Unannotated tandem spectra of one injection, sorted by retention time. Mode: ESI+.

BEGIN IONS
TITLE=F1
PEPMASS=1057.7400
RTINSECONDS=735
1057.7454 100
1041.0586 4
1040.5502 4
1029.7939 3
1025.9698 4
976.0140 4
941.6510 4
912.6769 6
875.1455 5
822.5084 4
794.5650 4
762.0817 8
689.1183 5
599.3660 4
597.2305 5
544.6909 4
471.2418 4
378.8998 4
END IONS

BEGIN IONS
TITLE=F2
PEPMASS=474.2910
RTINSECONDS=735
465.4286 46
465.0035 48
435.2726 44
433.2491 100
432.2339 46
429.1564 48
383.7084 44
374.3173 60
362.2058 87
326.8089 62
322.1398 52
258.1516 52
257.1120 50
251.0299 69
209.8776 71
141.9917 42
106.0673 58
102.0719 79
END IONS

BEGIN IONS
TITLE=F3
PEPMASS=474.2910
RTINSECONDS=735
447.2753 39
433.3121 24
433.2547 50
363.2499 20
328.2475 20
324.3185 28
311.2356 23
267.2161 20
242.0888 20
151.1485 28
133.0956 100
127.0818 33
END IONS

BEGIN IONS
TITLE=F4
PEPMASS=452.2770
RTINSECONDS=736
414.2997 26
412.2794 26
412.1923 26
411.2785 78
411.2618 100
407.3135 54
370.2758 25
311.2015 57
285.0337 34
280.1030 25
270.9743 34
259.1423 26
242.1668 28
163.0530 31
117.0931 55
96.0860 26
89.0623 60
55.0551 25
END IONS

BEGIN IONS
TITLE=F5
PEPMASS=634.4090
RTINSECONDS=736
611.1030 71
591.3893 63
558.2589 54
541.3357 60
531.5978 60
520.3815 52
462.0677 100
427.2209 52
281.2168 51
131.0685 60
115.0791 62
111.1177 56
END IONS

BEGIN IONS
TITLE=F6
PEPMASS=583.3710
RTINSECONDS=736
548.6437 31
548.6206 100
548.6032 42
547.9130 18
526.3890 17
524.4612 15
431.2014 15
409.1006 19
397.1249 31
373.2186 17
371.2238 64
366.2329 28
291.9456 17
291.2313 16
232.0200 22
210.1129 21
133.0865 38
131.0782 17
END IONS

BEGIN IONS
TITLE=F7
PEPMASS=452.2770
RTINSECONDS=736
412.2653 80
411.2649 100
411.0741 14
389.2153 14
372.3067 15
354.2994 39
347.1568 20
239.1204 14
223.1499 19
211.1555 16
200.2020 17
193.1154 25
149.0249 19
133.0842 47
105.0756 17
95.0838 16
89.0663 28
88.9989 14
END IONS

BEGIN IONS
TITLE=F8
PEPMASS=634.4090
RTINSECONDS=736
595.3917 81
226.9593 100
159.0846 83
89.0549 61
END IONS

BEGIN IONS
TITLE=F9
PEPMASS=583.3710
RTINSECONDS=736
578.3699 26
573.4833 30
572.5117 26
548.6072 100
525.8694 30
522.3440 30
505.3024 25
505.2196 25
434.7509 41
390.4179 40
371.2398 90
303.1700 25
254.1846 44
250.1799 37
182.9043 25
177.1210 33
175.0984 48
103.0403 42
END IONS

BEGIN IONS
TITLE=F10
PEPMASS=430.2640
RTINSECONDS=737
390.2990 21
389.3000 90
389.2785 100
389.2450 73
371.3264 22
366.2307 25
311.2950 20
301.1449 22
275.1906 30
265.1926 50
236.1338 27
234.0452 20
229.1562 21
167.0594 29
134.0691 84
127.0337 29
83.0838 19
80.0493 20
END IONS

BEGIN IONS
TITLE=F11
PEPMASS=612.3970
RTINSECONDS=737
591.7023 74
571.2689 93
567.7040 80
500.2091 87
453.3770 74
344.1873 70
327.2191 100
317.2358 76
193.1068 80
144.0791 67
END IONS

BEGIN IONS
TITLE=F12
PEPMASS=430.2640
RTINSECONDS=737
413.3764 75
403.2690 63
395.3802 93
390.2937 82
389.2931 84
389.2801 100
386.3053 57
310.1831 54
293.1697 33
257.2012 49
226.9505 42
206.1258 50
192.1168 37
174.9726 59
135.1208 33
124.0826 59
123.9454 50
59.0639 36
END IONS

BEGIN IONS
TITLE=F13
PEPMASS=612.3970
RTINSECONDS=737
595.4971 100
571.2936 55
542.0920 95
358.2693 65
342.3109 61
266.2212 80
END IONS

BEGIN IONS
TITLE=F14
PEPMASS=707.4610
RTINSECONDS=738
691.4146 52
691.0094 52
680.4396 46
666.4310 100
626.9811 100
563.0557 44
547.3926 94
473.9054 58
472.2514 58
434.9879 50
412.2567 46
353.2252 50
347.1474 54
225.8878 83
216.1496 69
173.1265 40
166.9729 46
111.0826 50
END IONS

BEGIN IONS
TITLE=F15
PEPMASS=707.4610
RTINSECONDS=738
690.6313 100
689.4495 64
662.4616 45
599.1512 59
545.4905 75
539.1628 41
503.3543 66
497.2323 41
472.2529 43
459.3411 68
436.8704 86
429.3279 45
393.1444 66
358.3254 68
324.2132 66
213.1143 41
203.1559 41
184.9842 50
END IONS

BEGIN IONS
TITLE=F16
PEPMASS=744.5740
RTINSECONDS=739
728.5502 18
727.5747 70
727.5399 52
591.2179 16
503.3260 14
503.3055 28
357.3371 40
313.3120 22
265.1649 16
221.1444 28
177.1144 100
134.0905 13
133.0929 32
133.0858 97
131.0723 12
117.0946 17
89.0688 19
89.0596 31
END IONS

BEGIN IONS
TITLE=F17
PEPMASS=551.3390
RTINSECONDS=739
533.4188 30
450.2885 13
431.2807 11
407.2364 59
406.3084 11
405.3013 100
398.9915 12
385.2620 15
383.3215 49
383.2141 11
381.1661 11
351.1810 44
329.2522 18
192.1884 16
176.1582 17
169.0531 24
169.0424 25
131.1054 16
END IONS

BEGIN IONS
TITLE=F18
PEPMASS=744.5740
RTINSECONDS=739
728.5638 22
727.5690 100
578.4742 12
540.5150 19
435.3497 14
371.2487 14
358.3346 13
313.3123 21
309.1878 16
265.1690 13
221.1366 23
215.0550 13
177.1143 72
171.1533 15
139.0415 14
133.0870 53
89.0646 13
89.0607 33
END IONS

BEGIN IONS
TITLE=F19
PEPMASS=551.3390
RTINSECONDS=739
551.3466 100
534.3589 12
408.2440 8
407.2569 10
407.2441 16
406.2962 10
405.3113 10
384.1951 10
383.3208 19
351.1840 27
330.2627 9
256.1413 7
254.0964 9
174.0547 10
167.1458 13
147.0103 6
130.0946 9
127.1200 7
END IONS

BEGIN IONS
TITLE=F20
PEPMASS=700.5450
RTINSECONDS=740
700.5474 29
684.5309 14
683.5483 29
683.5231 21
678.4356 9
607.3192 11
408.2831 10
357.3428 18
349.1816 9
269.2873 9
265.1750 10
221.1429 8
177.1108 36
133.0884 100
125.1376 8
111.1229 12
89.0597 17
71.0913 8
END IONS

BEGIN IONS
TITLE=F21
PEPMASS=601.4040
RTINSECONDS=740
601.4051 100
586.3942 35
560.8672 47
542.3759 37
505.3381 83
453.3351 32
447.2821 32
389.2621 47
389.1135 33
373.2826 51
372.2493 32
345.3434 44
271.1939 35
234.1723 56
233.1702 40
201.1154 39
118.0955 51
117.0939 71
END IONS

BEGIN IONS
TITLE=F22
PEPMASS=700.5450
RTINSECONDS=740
700.5392 23
684.5189 14
683.5620 29
683.5336 37
471.2209 11
459.2740 16
357.3330 13
327.2100 17
313.3092 31
183.2109 21
177.1177 35
177.1083 19
134.1033 20
133.0866 100
89.0640 19
89.0591 21
89.0530 11
83.0877 11
END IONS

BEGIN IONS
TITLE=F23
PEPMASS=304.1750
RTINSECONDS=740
304.1749 100
291.1234 25
290.1893 68
275.1639 53
261.1448 29
251.8174 25
250.1328 30
247.1265 74
246.1236 25
236.1464 25
235.1404 64
233.1272 34
232.1210 49
232.1111 57
181.1041 45
161.1943 25
91.0575 50
58.0661 39
END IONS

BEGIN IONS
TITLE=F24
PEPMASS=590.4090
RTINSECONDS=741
574.4232 17
550.3081 16
549.4144 31
543.4774 17
531.2592 17
487.0795 18
442.1718 18
436.1895 18
389.2639 19
387.2508 23
359.2579 100
321.2316 25
265.0468 15
264.1178 15
193.0255 28
146.1158 35
133.0894 24
117.0902 38
END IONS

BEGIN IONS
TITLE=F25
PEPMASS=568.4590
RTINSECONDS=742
551.4641 14
488.1762 14
482.1873 6
415.2950 10
313.3131 8
310.2049 9
297.2697 7
253.2124 11
219.1868 9
196.1195 7
177.1129 28
149.1229 6
139.1455 10
133.0899 100
133.0812 24
125.1422 6
89.0616 62
71.0889 21
END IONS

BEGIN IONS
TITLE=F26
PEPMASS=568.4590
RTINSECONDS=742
529.3488 7
350.9916 9
332.1054 5
318.9898 7
313.3025 9
283.1691 7
279.1303 11
263.2433 8
238.1850 4
221.1447 7
209.1242 7
177.1116 15
134.0963 7
133.0865 100
117.0965 4
111.0501 6
89.0621 19
89.0553 10
END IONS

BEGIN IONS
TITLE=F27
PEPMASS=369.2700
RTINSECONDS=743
352.2394 100
351.2652 30
309.1771 38
235.1309 46
226.0838 31
211.0587 90
201.0495 30
199.0548 42
189.1283 37
181.0789 56
172.1229 30
157.1018 38
128.1466 40
128.0668 31
121.0657 38
119.0910 38
109.0271 42
107.0862 52
END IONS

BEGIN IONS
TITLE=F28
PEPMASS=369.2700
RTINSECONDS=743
352.2625 51
352.2329 93
352.2135 66
329.2097 63
324.1044 66
295.1857 66
287.2281 54
259.2719 53
249.1479 63
235.1580 42
235.1440 100
235.1073 53
211.0637 42
139.0381 61
137.0546 42
124.1318 92
105.0718 88
95.0818 56
END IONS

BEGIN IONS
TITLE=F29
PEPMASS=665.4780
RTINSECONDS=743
617.3751 48
591.4586 30
543.3728 36
519.3712 100
511.4004 49
510.2758 31
381.1719 33
381.1573 33
320.2189 42
311.3048 59
END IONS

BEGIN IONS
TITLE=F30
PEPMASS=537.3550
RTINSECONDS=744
520.3497 38
497.2957 34
478.2794 44
474.7554 38
415.8125 46
405.3167 57
393.2651 100
383.2870 34
377.2922 48
369.2381 34
347.2135 41
343.2520 45
338.2093 38
303.0523 38
263.1730 41
225.1701 43
224.1641 48
219.0994 33
END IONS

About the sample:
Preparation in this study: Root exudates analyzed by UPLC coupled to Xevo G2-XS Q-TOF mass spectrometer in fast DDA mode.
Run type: pooled QC
Data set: CoverCrop RootExudates LCMS/MS DDA
Keywords: cover crops
